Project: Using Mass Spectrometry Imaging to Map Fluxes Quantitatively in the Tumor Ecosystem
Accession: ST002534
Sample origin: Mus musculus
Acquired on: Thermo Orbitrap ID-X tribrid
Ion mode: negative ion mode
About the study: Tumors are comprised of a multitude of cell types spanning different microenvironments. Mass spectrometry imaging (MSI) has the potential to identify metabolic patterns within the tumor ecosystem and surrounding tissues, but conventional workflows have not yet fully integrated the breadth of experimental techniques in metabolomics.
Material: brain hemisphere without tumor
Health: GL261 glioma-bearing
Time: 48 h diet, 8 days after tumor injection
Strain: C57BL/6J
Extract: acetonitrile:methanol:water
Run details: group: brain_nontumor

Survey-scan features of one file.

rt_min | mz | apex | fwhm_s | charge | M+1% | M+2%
6.54 | 178.061 | 2.9e4 | 8 | - | - | -
6.54 | 380.101 | 2.9e4 | 12 | - | - | -
6.54 | 174.048 | 2.8e4 | 8 | - | - | -
6.54 | 283.264 | 2.7e4 | 17 | - | - | -
6.54 | 381.104 | 2.5e4 | 13 | - | - | -
6.54 | 117.057 | 2.4e4 | 7 | - | - | -
6.54 | 382.107 | 2.4e4 | 10 | - | - | -
6.54 | 376.087 | 2.3e4 | 7 | - | - | -
6.54 | 118.014 | 2.3e4 | 12 | - | - | -
6.54 | 543.192 | 2.1e4 | 10 | - | - | -
6.54 | 177.056 | 2.1e4 | 8 | - | - | -
6.54 | 156.030 | 2.0e4 | 12 | - | - | -
6.54 | 116.054 | 1.9e4 | 7 | - | - | -
6.54 | 228.064 | 1.9e4 | 10 | - | - | -
6.54 | 112.040 | 1.8e4 | 5 | - | - | -
6.54 | 177.057 | 1.8e4 | 8 | - | - | -
6.54 | 115.050 | 1.7e4 | 8 | - | - | -
6.54 | 160.043 | 1.7e4 | 7 | - | - | -
6.54 | 117.010 | 1.7e4 | 12 | - | - | -
6.54 | 378.094 | 1.7e4 | 10 | - | - | -
6.54 | 180.071 | 1.7e4 | 13 | - | - | -
6.54 | 177.058 | 1.6e4 | 13 | - | - | -
6.54 | 157.123 | 1.6e4 | 17 | - | - | -
6.54 | 536.168 | 1.6e4 | 10 | - | - | -
6.54 | 375.084 | 1.6e4 | 8 | - | - | -
6.54 | 77.970 | 1.2e4 | 27 | - | - | -
6.54 | 134.056 | 1.1e4 | 8 | - | - | -
6.54 | 74.990 | 1.0e4 | 17 | - | - | -
6.54 | 159.040 | 1.0e4 | 12 | - | - | -
6.54 | 73.021 | 7.9e3 | 17 | - | - | -
6.57 | 538.176 | 3.4e4 | 12 | - | - | -
6.57 | 119.017 | 3.0e4 | 13 | - | - | -
6.57 | 114.020 | 2.9e4 | 12 | - | - | -
6.57 | 541.185 | 2.9e4 | 10 | - | - | -
6.57 | 540.182 | 2.7e4 | 10 | - | - | -
6.57 | 130.049 | 2.4e4 | 10 | - | - | -
6.57 | 161.047 | 2.3e4 | 10 | - | - | -
6.57 | 349.089 | 2.0e4 | 10 | - | - | -
6.57 | 544.195 | 1.9e4 | 8 | - | - | -
6.57 | 200.036 | 1.8e4 | 10 | - | - | -
6.57 | 90.046 | 1.6e4 | 12 | - | - | -
6.57 | 115.023 | 1.4e4 | 13 | - | - | -
6.57 | 196.023 | 1.2e4 | 12 | - | - | -
6.57 | 92.034 | 1.1e4 | 17 | - | - | -
6.57 | 161.046 | 8.4e3 | 17 | - | - | -
6.57 | 93.019 | 7.8e3 | 17 | - | - | -
6.57 | 159.030 | 7.5e3 | 15 | - | - | -
6.57 | 115.040 | 7.5e3 | 15 | - | - | -
6.60 | 103.059 | 3.1e4 | 8 | - | - | -
6.60 | 542.189 | 2.4e4 | 12 | - | - | -
6.60 | 116.026 | 2.3e4 | 12 | - | - | -
6.60 | 377.091 | 2.3e4 | 13 | - | - | -
6.60 | 126.905 | 2.2e4 | 20 | - | - | -
6.60 | 88.040 | 1.9e4 | 12 | - | - | -
6.60 | 177.045 | 1.7e4 | 13 | - | - | -
6.60 | 75.962 | 1.7e4 | 29 | - | - | -
6.60 | 89.043 | 1.3e4 | 10 | - | - | -
6.60 | 74.024 | 1.3e4 | 12 | - | - | -
6.60 | 383.111 | 1.2e4 | 15 | - | - | -
6.60 | 179.066 | 9.2e3 | 12 | - | - | -
6.60 | 361.121 | 8.6e3 | 8 | - | - | -
6.60 | 121.041 | 7.3e3 | 22 | - | - | -
6.60 | 116.007 | 6.6e3 | 15 | - | - | -
6.62 | 131.054 | 3.5e4 | 5 | - | - | -
6.62 | 121.032 | 2.5e4 | 5 | - | - | -
6.62 | 115.004 | 1.9e4 | 13 | - | - | -
6.62 | 178.063 | 1.5e4 | 15 | - | - | -
6.62 | 131.035 | 1.4e4 | 13 | - | - | -
6.62 | 90.028 | 1.4e4 | 20 | - | - | -
6.62 | 179.068 | 1.3e4 | 13 | - | - | -
6.62 | 134.047 | 1.0e4 | 19 | - | - | -
6.62 | 87.009 | 9.5e3 | 31 | - | - | -
6.62 | 201.039 | 7.8e3 | 12 | - | - | -
6.65 | 93.001 | 2.3e4 | 22 | - | - | -
6.65 | 379.098 | 1.6e4 | 13 | - | - | -
6.65 | 83.025 | 1.1e4 | 28 | - | - | -
6.68 | 117.019 | 3.4e4 | 7 | - | - | -
6.68 | 177.041 | 2.8e4 | 7 | - | - | -
6.68 | 207.051 | 1.4e4 | 19 | - | - | -
6.68 | 78.967 | 5.1e3 | 5 | - | - | -
6.71 | 382.550 | 3.2e4 | 10 | - | - | -
6.71 | 766.108 | 2.5e4 | 10 | 1 | 28 | -
6.71 | 104.035 | 2.4e4 | 5 | - | - | -
6.71 | 95.980 | 2.1e4 | 7 | - | - | -
6.71 | 91.031 | 9.2e3 | 11 | - | - | -
6.71 | 383.051 | 6.9e3 | 7 | - | - | -
6.71 | 385.560 | 5.9e3 | 5 | - | - | -
6.71 | 772.128 | 4.3e3 | 7 | - | - | -
6.71 | 99.020 | 4.1e3 | 11 | - | - | -
6.71 | 352.075 | 4.0e3 | 7 | - | - | -
6.71 | 144.975 | 2.8e3 | 22 | - | - | -
6.74 | 78.958 | 3.3e4 | 7 | - | - | -
6.74 | 107.045 | 2.9e4 | 5 | - | - | -
6.74 | 166.054 | 2.0e4 | 21 | - | - | -
6.74 | 116.928 | 1.5e4 | 20 | - | - | -
6.74 | 75.036 | 1.4e4 | 7 | - | - | -
6.74 | 173.013 | 1.2e4 | 7 | - | - | -
6.74 | 172.010 | 1.0e4 | 7 | - | - | -
6.74 | 254.698 | 8.7e3 | 7 | - | - | -
6.74 | 384.055 | 5.6e3 | 7 | - | - | -
6.74 | 205.035 | 4.8e3 | 12 | - | - | -
6.74 | 389.072 | 4.5e3 | 7 | - | - | -
6.74 | 230.022 | 4.1e3 | 12 | - | - | -
6.74 | 256.371 | 3.8e3 | 5 | - | - | -
6.74 | 770.124 | 3.8e3 | 5 | - | - | -
6.74 | 166.029 | 3.7e3 | 7 | - | - | -
6.74 | 247.049 | 3.6e3 | 11 | - | - | -
6.74 | 101.015 | 2.4e3 | 7 | - | - | -
6.74 | 113.024 | 1.7e3 | 20 | - | - | -
6.77 | 214.045 | 2.4e4 | 9 | - | - | -
6.77 | 76.040 | 2.4e4 | 11 | - | - | -
6.77 | 112.052 | 2.0e4 | 25 | 1 | 4 | -
6.77 | 93.009 | 2.6e3 | 9 | - | - | -
6.80 | 74.025 | 2.6e4 | 9 | - | - | -
6.80 | 133.014 | 1.7e4 | 7 | - | - | -
6.80 | 163.025 | 1.4e4 | 7 | - | - | -
6.80 | 96.977 | 1.3e4 | 22 | - | - | -
6.80 | 118.021 | 1.0e4 | 7 | - | - | -
6.80 | 154.947 | 9.4e3 | 23 | - | - | -
6.80 | 172.958 | 7.0e3 | 23 | - | - | -
6.80 | 75.028 | 4.3e3 | 11 | - | - | -
6.80 | 102.019 | 3.8e3 | 12 | - | - | -
6.80 | 80.975 | 3.0e3 | 18 | - | - | -
6.80 | 96.985 | 2.9e3 | 11 | - | - | -
6.80 | 87.003 | 2.0e3 | 47 | - | - | -
6.83 | 96.970 | 3.4e4 | 7 | - | - | -
6.83 | 194.906 | 1.7e4 | 9 | - | - | -
6.83 | 331.055 | 1.2e4 | 11 | - | - | -
6.83 | 330.052 | 1.1e4 | 9 | - | - | -
6.83 | 148.033 | 1.1e4 | 5 | - | - | -
6.83 | 329.049 | 9.2e3 | 11 | - | - | -
6.83 | 175.025 | 7.8e3 | 16 | - | - | -
6.83 | 332.059 | 7.7e3 | 9 | - | - | -
6.83 | 211.001 | 7.2e3 | 13 | - | - | -
6.83 | 236.031 | 6.3e3 | 11 | - | - | -
6.83 | 129.019 | 6.0e3 | 7 | - | - | -
6.83 | 328.046 | 5.7e3 | 11 | - | - | -
6.83 | 150.079 | 5.3e3 | 11 | - | - | -
6.83 | 216.018 | 5.2e3 | 13 | - | - | -
6.83 | 152.996 | 5.1e3 | 9 | - | - | -
6.83 | 300.049 | 4.7e3 | 14 | - | - | -
6.83 | 429.105 | 4.6e3 | 7 | - | - | -
6.83 | 140.012 | 4.4e3 | 9 | - | - | -
6.83 | 100.986 | 4.3e3 | 14 | - | - | -
6.83 | 432.116 | 4.2e3 | 7 | - | - | -
6.83 | 235.954 | 4.2e3 | 9 | - | - | -
6.83 | 282.132 | 4.0e3 | 11 | - | - | -
6.83 | 327.043 | 3.9e3 | 9 | - | - | -
6.83 | 135.030 | 3.5e3 | 11 | - | - | -
6.83 | 281.128 | 3.4e3 | 9 | - | - | -
6.83 | 173.009 | 3.3e3 | 18 | - | - | -
6.83 | 326.039 | 3.3e3 | 7 | - | - | -
6.83 | 444.068 | 3.2e3 | 7 | - | - | -
6.83 | 233.078 | 2.9e3 | 7 | - | - | -
6.83 | 229.008 | 2.9e3 | 5 | - | - | -
6.83 | 191.020 | 2.7e3 | 12 | - | - | -
6.83 | 284.138 | 2.7e3 | 9 | - | - | -
6.83 | 239.041 | 2.6e3 | 9 | - | - | -
6.83 | 195.906 | 2.5e3 | 9 | - | - | -
6.83 | 449.084 | 2.2e3 | 7 | - | - | -
6.83 | 397.115 | 2.1e3 | 7 | - | - | -
6.83 | 111.020 | 2.0e3 | 11 | - | - | -
6.86 | 233.025 | 7.5e3 | 9 | - | - | -
6.86 | 232.022 | 6.7e3 | 13 | - | - | -
6.86 | 258.067 | 3.3e3 | 13 | - | - | -
6.86 | 280.125 | 2.8e3 | 11 | - | - | -
6.86 | 283.135 | 2.4e3 | 9 | - | - | -
6.86 | 279.121 | 2.2e3 | 9 | - | - | -
6.86 | 428.026 | 2.2e3 | 15 | - | - | -
6.86 | 250.094 | 1.8e3 | 7 | - | - | -
6.89 | 124.007 | 1.8e4 | 15 | - | - | -
6.89 | 150.038 | 1.6e4 | 9 | - | - | -
6.89 | 149.034 | 8.8e3 | 7 | - | - | -
6.89 | 99.926 | 6.3e3 | 24 | - | - | -
6.89 | 164.028 | 2.1e3 | 13 | - | - | -
6.89 | 307.115 | 1.9e3 | 13 | - | - | -
6.92 | 148.033 | 3.3e4 | 9 | - | - | -
6.92 | 487.102 | 1.5e4 | 13 | 1 | 17 | -
6.92 | 228.110 | 1.1e4 | 13 | - | - | -
6.92 | 174.957 | 9.3e3 | 11 | - | - | -
6.92 | 168.991 | 7.9e3 | 11 | 1 | 17 | 28
6.92 | 562.074 | 5.9e3 | 13 | - | - | -
6.92 | 131.026 | 5.0e3 | 9 | - | - | -
6.92 | 428.029 | 3.6e3 | 5 | - | - | -
6.92 | 154.062 | 3.3e3 | 20 | - | - | -
6.92 | 130.023 | 3.1e3 | 7 | - | - | -
6.92 | 257.063 | 2.5e3 | 11 | - | - | -
6.92 | 258.039 | 2.5e3 | 9 | - | - | -
6.92 | 235.046 | 2.4e3 | 16 | - | - | -
6.95 | 134.016 | 1.7e4 | 5 | - | - | -
6.95 | 564.081 | 8.2e3 | 13 | - | - | -
6.95 | 561.076 | 8.0e3 | 7 | - | - | -
6.95 | 123.902 | 5.9e3 | 13 | - | - | -
6.95 | 133.008 | 5.2e3 | 11 | - | - | -
6.95 | 149.027 | 5.2e3 | 7 | - | - | -
6.95 | 569.098 | 3.6e3 | 11 | - | - | -
6.95 | 131.083 | 3.5e3 | 9 | - | - | -
6.95 | 429.060 | 2.8e3 | 7 | - | - | -
6.95 | 306.023 | 2.3e3 | 9 | - | - | -
6.95 | 133.022 | 2.1e3 | 11 | - | - | -
